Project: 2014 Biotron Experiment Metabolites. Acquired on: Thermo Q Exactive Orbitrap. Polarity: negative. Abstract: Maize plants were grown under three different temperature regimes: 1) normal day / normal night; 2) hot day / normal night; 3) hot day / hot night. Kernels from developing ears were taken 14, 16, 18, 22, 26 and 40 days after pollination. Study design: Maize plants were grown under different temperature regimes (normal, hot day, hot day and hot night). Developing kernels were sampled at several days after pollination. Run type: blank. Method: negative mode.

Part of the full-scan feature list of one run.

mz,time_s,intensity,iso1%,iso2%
120.0565,1022,3.3e6,7,-
182.0469,1022,3.1e6,8,14
119.0362,1022,3.1e6,6,-
107.0248,1022,3.0e6,5,9
168.0313,1022,2.9e6,7,15
102.0095,1022,2.7e6,5,-
132.0312,1022,2.6e6,-,-
132.0565,1022,2.6e6,7,12
146.0358,1022,2.5e6,-,-
144.0203,1022,2.4e6,8,-
144.0313,1022,2.2e6,-,-
107.0122,1022,2.2e6,-,-
169.0516,1022,2.1e6,-,-
154.0284,1022,2.0e6,-,-
145.0155,1022,2.0e6,-,-
121.0518,1022,2.0e6,-,-
169.0390,1022,1.8e6,-,-
158.0594,1022,1.6e6,-,-
148.0514,1022,1.4e6,-,-
82.0166,1022,1.4e6,-,-
104.0126,1022,1.3e6,-,-
171.0674,1022,1.3e6,-,-
129.0207,1022,1.3e6,-,-
93.0202,1022,1.2e6,-,-
133.0280,1022,1.2e6,-,-
171.0309,1022,1.2e6,-,-
160.0388,1022,1.1e6,-,-
94.0042,1022,1.1e6,-,-
180.0312,1022,1.1e6,-,-
109.0040,1022,1.1e6,-,-
146.0232,1022,1.1e6,-,-
156.0439,1022,1.1e6,-,-
194.0469,1022,1.0e6,-,-
121.0407,1022,1.0e6,-,-
123.0200,1022,1.0e6,-,-
195.0422,1022,8.8e5,-,-
135.0436,1022,8.8e5,-,-
111.0198,1022,8.6e5,-,-
185.0464,1022,7.9e5,-,-
121.0155,1022,7.3e5,-,-
148.0388,1022,6.5e5,-,-
135.0198,1022,6.0e5,-,-
164.0463,1022,5.9e5,-,-
207.0422,1022,5.9e5,-,-
183.0310,1022,5.8e5,-,-
140.0127,1022,5.5e5,-,-
208.0625,1022,5.2e5,-,-
159.0425,1022,5.2e5,-,-
181.0266,1022,5.1e5,-,-
137.0356,1022,5.1e5,-,-
163.0258,1022,4.9e5,-,-
173.0338,1022,4.6e5,-,-
210.0782,1022,4.5e5,-,-
174.0542,1022,4.4e5,-,-
193.0264,1022,4.4e5,-,-
197.0466,1022,4.2e5,-,-
196.0500,1022,4.2e5,-,-
185.0702,1022,4.1e5,-,-
82.0404,1022,4.1e5,-,-
96.0086,1022,4.1e5,-,-
146.0596,1022,3.8e5,-,-
169.0154,1022,3.6e5,-,-
194.0342,1022,3.6e5,-,-
197.0700,1022,3.5e5,-,-
185.0341,1022,3.2e5,-,-
224.0685,1022,3.2e5,-,-
225.0892,1022,3.0e5,-,-
123.0073,1022,3.0e5,-,-
123.0437,1022,3.0e5,-,-
150.0417,1022,2.9e5,-,-
109.0152,1022,2.7e5,-,-
186.0543,1022,2.6e5,-,-
160.0150,1022,2.5e5,-,-
96.0199,1022,2.5e5,-,-
191.0572,1022,2.5e5,-,-
163.0385,1022,2.3e5,-,-
196.0259,1022,2.2e5,-,-
150.0669,1022,2.1e5,-,-
224.0575,1022,2.1e5,-,-
116.0253,1022,2.9e7,6,4
118.0410,1022,1.1e7,6,16
130.0409,1022,9.3e6,7,29
103.0173,1022,6.3e6,6,8
105.0329,1022,5.7e6,-,-
119.0488,1022,5.0e6,6,-
142.0409,1022,3.4e6,8,16
167.0360,1022,2.2e6,9,10
142.0282,1022,2.0e6,-,-
80.0009,1022,1.8e6,-,-
144.0564,1022,1.6e6,-,-
166.0158,1022,1.4e6,-,-
181.0517,1022,1.0e6,-,-
121.0042,1022,9.8e5,-,-
80.0248,1022,8.6e5,-,-
125.0355,1022,7.0e5,-,-
183.0673,1022,5.7e5,-,-
167.0236,1022,5.2e5,-,-
206.0470,1022,4.5e5,-,-
153.0204,1022,4.4e5,-,-
192.0313,1022,4.4e5,-,-
193.0390,1022,4.3e5,-,-
195.0547,1022,3.6e5,-,-
195.0672,1022,3.3e5,-,-
180.0438,1022,3.1e5,-,-
179.0234,1022,2.6e5,-,-
220.0622,1022,2.6e5,-,-
84.0215,1022,2.2e5,-,-
219.0421,1022,2.2e5,-,-
98.0118,1022,2.2e5,-,-
129.0332,1022,4.6e6,6,-
91.0296,1022,4.0e6,6,25
128.0253,1022,3.3e6,7,-
117.0331,1022,2.5e6,-,-
124.0277,1022,2.0e6,-,-
168.0438,1022,1.3e6,9,-
79.0170,1022,1.2e6,-,-
165.0204,1022,1.1e6,-,-
134.0595,1022,1.1e6,-,-
96.0324,1022,8.3e5,-,-
117.0457,1022,7.1e5,-,-
183.9340,1022,5.4e5,-,-
179.0359,1022,5.2e5,-,-
164.9395,1022,5.2e5,-,-
207.9580,1022,4.8e5,-,-
84.0084,1022,4.2e5,-,-
231.9310,1022,3.7e5,-,-
197.9495,1022,2.3e5,-,-
165.9475,1022,2.2e5,-,-
148.9446,1023,1.8e6,-,-
167.9391,1023,1.5e6,10,14
193.9420,1023,9.9e5,-,-
154.0407,1023,9.8e5,-,-
80.9162,1023,8.6e5,-,-
78.9182,1023,8.1e5,-,-
212.9367,1023,7.9e5,-,-
149.9523,1023,6.9e5,-,-
168.9468,1023,5.4e5,-,-
186.9337,1023,3.8e5,-,-
178.9552,1023,3.0e5,-,-
126.0218,1023,2.7e5,-,-
209.9369,1023,2.5e5,-,-
114.0097,1023,5.1e6,7,-
140.0252,1023,3.5e6,8,-
117.0094,1023,7.3e5,-,-
166.0407,1023,4.2e5,-,-
138.0096,1023,4.2e5,-,-
112.0065,1023,2.6e5,-,-
191.0362,1023,2.1e5,-,-
115.0300,1023,2.6e6,-,-
127.0176,1023,1.5e6,8,-
152.9391,1023,1.4e6,-,-
171.9336,1023,8.5e5,-,-
127.9440,1023,7.5e5,-,-
85.0038,1023,5.9e5,-,-
109.9418,1023,5.2e5,-,-
153.0329,1023,4.7e5,-,-
131.0253,1023,4.3e5,-,-
141.0330,1023,4.0e5,-,-
152.0252,1023,3.7e5,-,-
146.9385,1023,3.5e5,-,-
190.9280,1023,3.2e5,-,-
166.9547,1023,2.9e5,-,-
147.0199,1023,2.8e5,-,-
152.0127,1023,2.8e5,-,-
193.0517,1023,2.7e5,-,-
164.0253,1023,2.6e5,-,-
168.9338,1023,2.5e5,-,-
111.9373,1023,2.2e5,-,-
162.9478,1023,2.1e5,-,-
88.0062,1024,1.1e6,-,-
108.9492,1024,9.5e5,-,-
133.9448,1024,5.7e5,-,-
103.0298,1024,4.9e5,-,-
126.0222,1024,3.2e5,-,-
99.9254,1024,2.8e5,-,-
122.9650,1024,2.5e5,-,-
80.9743,1025,2.2e5,-,-
124.9443,1025,4.2e5,-,-
135.9369,1025,3.3e5,-,-
123.9367,1025,2.5e5,-,-
116.9284,1025,2.4e5,-,-
79.0295,1026,1.4e6,4,-
109.9336,1026,5.5e5,-,-
126.9366,1026,3.7e5,-,-
125.9287,1026,3.3e5,-,-
149.9397,1026,2.5e5,-,-
87.0195,1026,2.9e5,-,-
138.9366,1026,2.1e5,-,-
78.0217,1027,8.0e5,-,-
119.9419,1027,3.7e5,-,-
126.0222,1029,2.2e5,-,-
90.0092,1029,7.2e6,-,-
90.0092,1031,7.2e6,-,-
114.0097,1031,2.3e6,-,-
114.0097,1038,1.5e6,-,-
90.0092,1041,5.6e6,-,-
114.0097,1041,1.6e6,-,-
127.0175,1041,8.1e5,-,-
114.0097,1044,1.4e6,-,-
142.0159,1045,3.8e6,5,-
118.0159,1045,1.9e6,-,-
166.0157,1045,1.9e6,-,-
120.0315,1045,1.7e6,-,-
144.0316,1045,1.6e6,-,-
168.0317,1045,1.6e6,-,-
159.0425,1045,1.3e6,-,-
135.0426,1045,1.3e6,-,-
93.0203,1045,1.3e6,-,-
127.0175,1045,1.3e6,-,-
108.0314,1045,1.2e6,-,-
165.0204,1045,1.2e6,8,-
132.0314,1045,1.2e6,-,-
160.0377,1045,1.1e6,-,-
156.0316,1045,1.1e6,-,-
160.0266,1045,1.1e6,-,-
133.9449,1045,1.1e6,-,-
155.0239,1045,9.7e5,-,-
169.0268,1045,9.7e5,-,-
136.0266,1045,9.6e5,-,-
183.0426,1045,9.4e5,-,-
131.0238,1045,8.9e5,-,-
158.0472,1045,8.8e5,-,-
134.0472,1045,8.7e5,-,-
192.0317,1045,8.1e5,-,-
145.0275,1045,8.0e5,-,-
184.0379,1045,7.8e5,-,-
149.9395,1045,7.7e5,-,-
193.0267,1045,7.3e5,-,-
135.0314,1045,7.1e5,-,-
157.0269,1045,6.1e5,-,-
175.0373,1045,5.9e5,-,-
146.0471,1045,5.8e5,-,-
171.0425,1045,5.8e5,-,-
190.0159,1045,5.7e5,-,-
133.0157,1045,5.6e5,-,-
145.0154,1045,5.6e5,-,-
207.0422,1045,5.3e5,-,-
180.0315,1045,5.0e5,-,-
174.0421,1045,5.0e5,-,-
133.0276,1045,5.0e5,-,-
121.0156,1045,4.7e5,-,-
179.0237,1045,4.7e5,-,-
184.0262,1045,4.6e5,-,-
174.0535,1045,4.5e5,-,-
150.0422,1045,4.4e5,-,-
195.0422,1045,4.4e5,-,-
162.0419,1045,4.2e5,-,-
198.0537,1045,4.2e5,-,-
186.0535,1045,4.2e5,-,-
194.0470,1045,4.1e5,-,-
111.0311,1045,4.1e5,-,-
161.0216,1045,4.0e5,-,-
173.0580,1045,4.0e5,-,-
170.0352,1045,3.8e5,-,-
157.0392,1045,3.8e5,-,-
158.0107,1045,3.8e5,-,-
123.0313,1045,3.8e5,-,-
185.0579,1045,3.7e5,-,-
191.0361,1045,3.6e5,-,-
148.9556,1045,3.6e5,-,-
178.0284,1045,3.5e5,-,-
156.0194,1045,3.5e5,-,-
181.0393,1045,3.5e5,-,-
199.0488,1045,3.5e5,-,-
173.0464,1045,3.5e5,-,-
186.0421,1045,3.5e5,-,-
136.0153,1045,3.3e5,-,-
206.0470,1045,3.3e5,-,-
198.0419,1045,3.2e5,-,-
109.0154,1045,3.1e5,-,-
197.0458,1045,3.1e5,-,-
181.0271,1045,3.1e5,-,-
122.0471,1045,3.0e5,-,-
172.0384,1045,3.0e5,-,-
183.0311,1045,3.0e5,-,-
135.9371,1045,3.0e5,-,-
197.0581,1045,3.0e5,-,-
193.0393,1045,2.9e5,-,-
161.0580,1045,2.9e5,-,-
163.0375,1045,2.9e5,-,-
147.9478,1045,2.9e5,-,-
169.0155,1045,2.8e5,-,-
209.0580,1045,2.8e5,-,-
182.0348,1045,2.8e5,-,-
112.0151,1045,2.8e5,-,-
172.0265,1045,2.8e5,-,-
171.0311,1045,2.8e5,-,-
148.0265,1045,2.8e5,-,-
187.0488,1045,2.7e5,-,-
157.0155,1045,2.7e5,-,-
172.0505,1045,2.6e5,-,-
196.0504,1045,2.6e5,-,-
149.0579,1045,2.6e5,-,-
164.0253,1045,2.6e5,-,-
134.0111,1045,2.6e5,-,-
189.0205,1045,2.5e5,-,-
149.0468,1045,2.5e5,-,-
139.9554,1045,2.4e5,-,-
185.0331,1045,2.4e5,-,-
162.0535,1045,2.3e5,-,-
151.0259,1045,2.3e5,-,-
194.0347,1045,2.3e5,-,-
140.9394,1045,2.3e5,-,-
173.0344,1045,2.2e5,-,-
185.0463,1045,2.2e5,-,-
146.0234,1045,2.2e5,-,-
174.0297,1045,2.1e5,-,-
158.0236,1045,2.1e5,-,-
